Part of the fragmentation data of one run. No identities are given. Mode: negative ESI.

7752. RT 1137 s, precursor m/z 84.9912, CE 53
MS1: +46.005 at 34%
HIGH | 84.991
MID | 51.617	54.957	57.883	57.930

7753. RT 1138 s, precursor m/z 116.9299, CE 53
HIGH | 99.927	116.930
MID | 97.101

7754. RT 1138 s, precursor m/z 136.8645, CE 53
HIGH | 136.864
MID | 50.033	51.650	67.432	67.601	71.598	72.541	93.036	118.376	118.606

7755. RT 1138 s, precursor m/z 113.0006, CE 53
HIGH | 68.996

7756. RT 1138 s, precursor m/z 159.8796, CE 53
HIGH | 61.988
MID | 141.869	159.880
LOW | 91.992

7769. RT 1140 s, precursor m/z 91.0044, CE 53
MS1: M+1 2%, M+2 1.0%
HIGH | 53.926	75.857

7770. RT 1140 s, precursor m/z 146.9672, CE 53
HIGH | 61.988

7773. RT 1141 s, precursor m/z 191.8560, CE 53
HIGH | 61.988	145.864
MID | 63.049	91.990	163.875	173.957

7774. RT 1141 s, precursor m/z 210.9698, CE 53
HIGH | 68.996
MID | 65.842	71.307	118.783	162.329	184.185

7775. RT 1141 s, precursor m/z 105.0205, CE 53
HIGH | 59.014
MID | 64.876	91.993	94.874

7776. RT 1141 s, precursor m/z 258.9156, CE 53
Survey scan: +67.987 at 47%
HIGH | 56.010	58.959	68.996	87.926	88.011	91.994	102.950	132.945	142.062	172.953

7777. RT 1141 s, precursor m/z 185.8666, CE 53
HIGH | 61.988	139.874	157.885
MID | 59.033	91.904	133.007

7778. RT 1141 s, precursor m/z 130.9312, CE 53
HIGH | 50.070	61.988	62.885	86.941	91.992	101.859

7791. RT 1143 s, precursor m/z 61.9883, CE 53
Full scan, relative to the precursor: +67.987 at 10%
HIGH | 61.988

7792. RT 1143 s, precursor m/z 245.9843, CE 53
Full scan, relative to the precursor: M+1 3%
HIGH | 61.988
LOW | 68.996

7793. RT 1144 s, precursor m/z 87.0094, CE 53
HIGH | 53.922	59.243	70.814	75.512	87.009

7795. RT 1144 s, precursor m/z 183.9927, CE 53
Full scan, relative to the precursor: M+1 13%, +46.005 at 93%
HIGH | 68.996	69.999
MID | 91.992	112.987	113.990	137.906
LOW | 51.903	53.912	54.992	70.099

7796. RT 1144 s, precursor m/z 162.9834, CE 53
HIGH | 61.988	91.990	118.994
MID | 71.909	104.063

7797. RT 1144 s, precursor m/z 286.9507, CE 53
HIGH | 68.996
MID | 91.990	104.003	104.144

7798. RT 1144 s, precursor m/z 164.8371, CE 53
HIGH | 78.959	96.961	164.837
MID | 90.085

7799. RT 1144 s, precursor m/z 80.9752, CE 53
HIGH | 51.600	53.509	55.557	56.678	72.931

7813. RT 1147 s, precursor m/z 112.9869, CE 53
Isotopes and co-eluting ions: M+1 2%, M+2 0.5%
HIGH | 68.996
LOW | 112.987

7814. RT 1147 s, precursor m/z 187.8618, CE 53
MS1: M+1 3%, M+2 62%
HIGH | 61.988	141.869	159.880
LOW | 74.944	92.081	145.083	187.862

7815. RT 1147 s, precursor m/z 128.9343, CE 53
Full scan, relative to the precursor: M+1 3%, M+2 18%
HIGH | 84.944
MID | 52.084	91.991

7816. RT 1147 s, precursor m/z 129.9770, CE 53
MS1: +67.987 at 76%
HIGH | 61.988
LOW | 64.003	117.078	121.146

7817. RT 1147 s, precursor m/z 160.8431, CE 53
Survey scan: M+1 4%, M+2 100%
HIGH | 160.843
MID | 61.988	114.747	139.570

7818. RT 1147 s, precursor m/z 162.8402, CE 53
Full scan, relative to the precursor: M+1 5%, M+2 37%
HIGH | 61.988	118.994	162.840
MID | 98.011

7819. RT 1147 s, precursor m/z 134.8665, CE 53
HIGH | 134.867
MID | 91.991
LOW | 89.025	93.970

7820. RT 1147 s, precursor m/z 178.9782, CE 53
HIGH | 84.991
MID | 53.722	74.250	75.404	80.203	81.326	91.988	91.993	142.290	146.281

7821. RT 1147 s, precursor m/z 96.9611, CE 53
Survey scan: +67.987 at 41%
HIGH | 78.960	79.958	96.961
LOW | 91.990

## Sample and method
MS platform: Thermo Q Exactive Orbitrap
Sample: run type: blank
Project: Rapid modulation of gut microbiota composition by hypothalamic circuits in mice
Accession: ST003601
